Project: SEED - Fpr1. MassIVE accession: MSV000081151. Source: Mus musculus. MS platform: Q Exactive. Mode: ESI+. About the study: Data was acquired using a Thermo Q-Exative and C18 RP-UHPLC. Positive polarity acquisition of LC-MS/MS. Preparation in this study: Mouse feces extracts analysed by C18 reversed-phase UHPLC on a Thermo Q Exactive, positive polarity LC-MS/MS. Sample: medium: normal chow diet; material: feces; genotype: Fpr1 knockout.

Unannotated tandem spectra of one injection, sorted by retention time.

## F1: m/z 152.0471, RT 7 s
58.0656 | 16
59.0733 | 30
70.9420 | 9
84.9597 | 6
100.0244 | 8
111.9683 | 20
128.0192 | 14
129.0200 | 4
129.9787 | 8
152.0471 | 100

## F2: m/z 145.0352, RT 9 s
56.9653 | 4
84.9598 | 100
97.0077 | 5
102.9703 | 21
120.9808 | 9
121.9661 | 13
122.0193 | 63

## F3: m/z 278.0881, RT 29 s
70.0654 | 49
84.0808 | 26
86.0965 | 19
204.0880 | 18
214.1436 | 32
232.0827 | 78
242.1391 | 19
260.0774 | 88
260.1494 | 41
278.0865 | 100

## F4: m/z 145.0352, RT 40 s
56.9652 | 3
84.9598 | 100
86.0964 | 13
97.0076 | 5
102.9702 | 20
120.9808 | 8
121.9661 | 17
122.0192 | 82

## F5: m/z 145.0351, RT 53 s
56.9652 | 4
84.9598 | 100
97.0076 | 6
102.9702 | 20
120.9808 | 9
121.9661 | 13
122.0192 | 72

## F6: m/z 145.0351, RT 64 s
56.9653 | 4
84.9598 | 100
97.0076 | 6
102.9702 | 22
120.9808 | 10
121.9661 | 13
122.0192 | 81

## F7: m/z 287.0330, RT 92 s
112.0758 | 10
220.0283 | 10
236.0228 | 9
238.0387 | 31
246.0076 | 5
256.0486 | 15
262.0192 | 11
264.0175 | 100
265.0207 | 6
282.0279 | 99

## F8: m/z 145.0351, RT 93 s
56.9652 | 4
84.9598 | 100
97.0076 | 7
102.9702 | 21
120.9808 | 9
121.9661 | 12
122.0192 | 90

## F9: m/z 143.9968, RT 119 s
56.9652 | 4
70.0128 | 4
79.0180 | 22
84.9597 | 100
88.0231 | 13
102.9702 | 21
120.0236 | 8
120.9808 | 8
121.9661 | 5
122.0192 | 24

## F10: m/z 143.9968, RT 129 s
56.9652 | 6
70.0128 | 6
79.0180 | 39
84.9597 | 100
88.0231 | 20
102.9702 | 22
120.0235 | 8
120.9808 | 8
121.9660 | 7
122.0192 | 27

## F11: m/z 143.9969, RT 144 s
56.9652 | 7
70.0128 | 9
79.0181 | 58
84.9598 | 100
88.0232 | 28
102.9702 | 21
120.0236 | 10
120.9808 | 8
121.9661 | 10
122.0192 | 30

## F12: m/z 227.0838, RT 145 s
67.0544 | 10
127.0123 | 94
128.0159 | 17
163.9400 | 14
165.0284 | 11
181.0592 | 59
182.0625 | 16
209.0540 | 100
210.0576 | 39
227.0821 | 30

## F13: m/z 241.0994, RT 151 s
127.0123 | 100
128.0155 | 14
165.0279 | 16
181.0591 | 61
182.0625 | 14
209.0540 | 58
210.0575 | 15
222.0857 | 61
223.0891 | 19
241.0996 | 29

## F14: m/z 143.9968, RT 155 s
56.9653 | 11
70.0128 | 15
79.0180 | 100
84.9598 | 100
88.0232 | 55
102.9702 | 22
120.0236 | 12
120.9808 | 8
121.9661 | 14
122.0192 | 33

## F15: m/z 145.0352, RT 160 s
62.9294 | 5
81.0145 | 4
84.9598 | 53
97.0076 | 7
102.9703 | 12
117.0699 | 3
120.9808 | 4
121.9662 | 30
122.0192 | 100

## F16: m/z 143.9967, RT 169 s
56.9652 | 10
70.0128 | 17
79.0180 | 100
84.9597 | 64
88.0231 | 47
102.9702 | 14
120.0235 | 8
120.9808 | 5
121.9661 | 11
122.0191 | 26

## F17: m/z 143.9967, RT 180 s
56.9652 | 9
70.0128 | 17
79.0180 | 100
84.9598 | 55
88.0232 | 50
102.9702 | 11
120.0236 | 7
120.9808 | 4
121.9661 | 11
122.0192 | 25

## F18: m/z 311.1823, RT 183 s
84.0808 | 18
95.0853 | 6
108.0443 | 9
110.0713 | 6
134.0951 | 5
156.0110 | 8
156.0764 | 9
288.9276 | 8
293.1729 | 8
311.1808 | 100

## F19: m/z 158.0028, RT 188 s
55.9349 | 27
56.9652 | 9
97.0076 | 36
106.9919 | 40
125.0025 | 100
125.9610 | 9
128.9507 | 32
135.9453 | 16
146.9613 | 23
153.9558 | 10

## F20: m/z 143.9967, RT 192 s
56.9652 | 9
70.0128 | 15
79.0180 | 100
84.9597 | 37
88.0231 | 50
102.9702 | 8
120.0235 | 5
120.9808 | 3
121.9661 | 9
122.0191 | 19

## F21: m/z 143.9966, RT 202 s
56.9652 | 9
70.0128 | 16
79.0180 | 100
84.9597 | 34
88.0231 | 46
102.9702 | 8
120.0235 | 4
121.9661 | 10
122.0191 | 17

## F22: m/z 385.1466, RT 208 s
70.0653 | 3
72.0809 | 3
84.0809 | 4
86.0962 | 3
120.0817 | 3
213.0751 | 3
220.1337 | 4
232.9281 | 5
237.1588 | 4
385.1469 | 100

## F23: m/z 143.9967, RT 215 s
56.9652 | 9
70.0128 | 19
79.0180 | 100
84.9597 | 27
88.0231 | 50
102.9702 | 5
120.0236 | 3
121.9661 | 9
122.0192 | 13

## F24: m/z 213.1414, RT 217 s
84.9598 | 2
129.0479 | 25
131.0270 | 5
145.0428 | 35
147.0218 | 2
149.9404 | 6
179.1007 | 7
195.1312 | 18
197.1103 | 9
213.1418 | 100

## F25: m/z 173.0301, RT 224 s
87.0441 | 11
99.0032 | 11
122.0192 | 58
130.0395 | 3
130.9664 | 6
132.0035 | 22
148.9771 | 11
149.9406 | 7
150.0142 | 100

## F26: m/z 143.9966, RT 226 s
56.9652 | 8
70.0128 | 17
79.0180 | 100
84.9597 | 19
88.0231 | 45
102.9702 | 4
121.9661 | 8
122.0192 | 10

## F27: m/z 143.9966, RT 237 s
56.9652 | 9
70.0128 | 18
79.0179 | 100
84.9597 | 15
88.0231 | 45
102.9701 | 4
121.9660 | 8
122.0191 | 9

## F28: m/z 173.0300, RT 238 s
87.0440 | 13
99.0032 | 10
122.0191 | 60
130.0393 | 5
130.9664 | 5
132.0036 | 21
148.9768 | 9
149.9405 | 6
150.0141 | 100

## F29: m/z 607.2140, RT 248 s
86.0962 | 11
180.1019 | 67
303.1684 | 14
410.1343 | 58
427.2144 | 29
445.2229 | 16
461.5561 | 8
525.1837 | 9
543.1936 | 16
607.2137 | 100

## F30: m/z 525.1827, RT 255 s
128.8340 | 4
184.0730 | 5
186.1121 | 4
409.2075 | 9
427.2147 | 70
428.2186 | 5
445.2262 | 100
446.2299 | 9
462.3441 | 4
525.1863 | 27
